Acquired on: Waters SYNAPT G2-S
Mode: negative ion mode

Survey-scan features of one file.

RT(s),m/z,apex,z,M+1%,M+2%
756,584.796,7.7e2,-,-,-
756,178.051,7.6e2,-,-,-
756,389.161,5.5e2,-,-,-
756,485.868,3.3e2,-,-,-
756,198.865,2.9e2,-,-,-
756,684.732,2.8e2,-,-,-
756,491.356,2.6e2,-,-,-
756,518.817,2.4e2,-,-,-
756,409.310,2.1e2,-,-,-
756,374.812,1.3e2,-,-,-
761,574.770,3.9e2,-,-,-
761,600.766,3.4e2,-,-,-
761,341.004,3.3e2,-,-,-
761,380.831,2.4e2,-,-,-
761,442.806,2.2e2,-,-,-
761,329.811,2.2e2,-,-,-
761,746.707,2.1e2,-,-,-
761,774.783,2.0e2,-,-,-
761,630.790,1.4e2,-,-,-
765,233.973,2.6e2,-,-,-
765,266.934,2.6e2,-,-,-
770,209.080,5.4e2,-,-,-
770,406.854,5.3e2,-,-,-
770,265.949,4.5e2,-,-,-
770,726.722,3.7e2,-,-,-
770,846.735,3.6e2,1,74,-
770,383.354,3.5e2,-,-,-
770,173.082,1.7e2,-,-,-
770,528.896,1.6e2,-,-,-
773,516.812,8.1e2,-,-,-
773,558.800,5.9e2,-,-,-
773,350.893,4.1e2,-,-,-
773,271.065,3.2e2,-,-,-
773,228.885,2.5e2,-,-,-
773,658.734,2.1e2,-,-,-
776,322.893,7.8e2,-,-,-
776,157.012,7.4e2,-,-,-
776,187.097,5.9e2,-,-,-
776,138.019,5.7e2,-,-,-
776,338.867,3.7e2,-,-,-
